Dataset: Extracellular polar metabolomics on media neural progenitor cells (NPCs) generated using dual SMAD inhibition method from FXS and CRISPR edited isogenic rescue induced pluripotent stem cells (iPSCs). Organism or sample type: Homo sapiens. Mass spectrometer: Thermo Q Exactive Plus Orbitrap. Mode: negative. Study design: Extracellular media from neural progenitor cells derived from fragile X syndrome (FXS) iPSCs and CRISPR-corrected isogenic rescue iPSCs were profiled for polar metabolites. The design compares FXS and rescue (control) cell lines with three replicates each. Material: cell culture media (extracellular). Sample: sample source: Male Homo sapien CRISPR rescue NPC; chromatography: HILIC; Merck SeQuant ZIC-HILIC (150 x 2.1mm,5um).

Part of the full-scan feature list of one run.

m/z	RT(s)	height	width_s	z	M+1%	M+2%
89.013	621	1.6e5	27	-	-	-
178.061	621	1.6e5	26	-	-	-
134.071	621	1.5e5	24	-	-	-
191.057	621	1.5e5	11	-	-	-
199.062	621	1.5e5	14	-	-	-
164.082	621	1.5e5	26	-	-	-
165.077	621	1.3e5	10	-	-	-
158.071	621	1.3e5	27	-	-	-
199.073	621	1.2e5	16	-	-	-
204.088	621	1.2e5	24	-	-	-
162.078	621	1.2e5	11	-	-	-
151.062	621	1.2e5	10	-	-	-
205.072	621	1.2e5	26	-	-	-
176.046	621	1.1e5	16	-	-	-
169.051	621	1.1e5	14	-	-	-
142.040	621	1.0e5	11	-	-	-
140.045	621	9.4e4	10	-	-	-
217.072	621	9.2e4	36	-	-	-
147.055	621	8.9e4	23	-	-	-
149.035	621	8.7e4	19	-	-	-
189.041	621	8.4e4	9	-	-	-
227.105	621	8.3e4	9	-	-	-
215.093	621	8.3e4	17	-	-	-
117.045	621	8.0e4	11	-	-	-
462.115	621	7.2e4	13	-	-	-
123.030	621	6.7e4	7	-	-	-
227.068	621	6.5e4	7	-	-	-
94.992	622	2.5e5	6	-	-	-
136.006	622	2.3e5	14	-	-	-
112.936	622	8.2e4	11	-	-	-
235.953	622	7.7e4	20	-	-	-
232.937	622	6.2e4	6	-	-	-
158.126	624	6.6e4	27	-	-	-
133.051	625	6.4e5	6	-	-	-
148.062	625	1.3e5	27	-	-	-
251.105	625	8.5e4	10	-	-	-
141.066	625	7.1e4	16	-	-	-
200.968	625	7.0e4	13	-	-	-
91.039	625	5.7e4	6	-	-	-
80.964	627	6.3e5	69	-	-	-
94.976	628	1.9e5	23	-	-	-
96.968	630	6.5e5	73	-	-	-
427.061	630	1.5e5	37	-	-	-
172.949	630	1.3e5	12	-	-	-
94.976	631	2.2e5	10	-	-	-
165.077	631	9.4e4	12	-	-	-
168.980	631	9.3e4	10	-	-	-
392.863	631	5.8e4	86	-	-	-
370.869	631	4.2e5	98	-	-	-
133.051	632	5.7e5	7	-	-	-
311.902	632	2.8e5	98	-	-	-
185.046	632	1.1e5	13	-	-	-
118.003	632	1.0e5	27	-	-	-
328.925	632	1.0e5	102	-	-	-
213.078	632	9.6e4	27	-	-	-
132.038	632	9.3e4	6	-	-	-
212.057	632	7.6e4	7	-	-	-
136.935	632	7.1e4	9	-	-	-
119.043	632	6.6e4	7	-	-	-
239.068	632	6.2e4	4	-	-	-
429.056	632	6.1e4	37	-	-	-
154.050	632	5.6e4	26	-	-	-
172.969	635	1.1e5	13	-	-	-
144.066	635	7.8e4	20	-	-	-
92.974	635	6.9e4	6	-	-	-
180.077	635	6.8e4	7	-	-	-
193.090	635	6.7e4	19	-	-	-
232.937	635	5.7e4	24	-	-	-
135.944	637	5.5e5	36	-	-	-
133.050	637	4.8e5	6	-	-	-
294.888	637	2.7e5	98	-	-	-
288.909	637	2.1e5	47	-	-	-
135.030	637	1.6e5	14	-	-	-
191.057	637	1.4e5	13	-	-	-
172.949	637	1.2e5	10	-	-	-
203.056	637	1.2e5	40	-	-	-
146.054	637	1.2e5	10	-	-	-
209.934	637	9.7e4	85	-	-	-
162.078	637	9.5e4	12	-	-	-
176.082	637	8.7e4	12	-	-	-
177.041	637	8.6e4	19	-	-	-
372.866	637	8.5e4	47	-	-	-
126.019	637	7.8e4	9	-	-	-
134.959	637	7.4e4	83	-	-	-
185.154	637	7.1e4	27	-	-	-
198.954	637	6.5e4	6	-	-	-
174.016	637	6.4e4	14	-	-	-
170.081	637	6.1e4	10	-	-	-
122.071	637	5.9e4	14	-	-	-
108.032	637	5.8e4	10	-	-	-
149.035	637	5.8e4	6	-	-	-
195.905	637	5.7e4	9	-	-	-
93.033	638	5.1e5	9	-	-	-
96.959	638	5.1e5	9	-	-	-
78.965	638	3.2e5	7	-	-	-
152.034	638	6.3e4	9	-	-	-
256.991	638	1.4e5	20	-	-	-
78.973	641	7.6e4	46	-	-	-
200.986	641	7.2e4	12	-	-	-
156.066	641	6.2e4	17	-	-	-
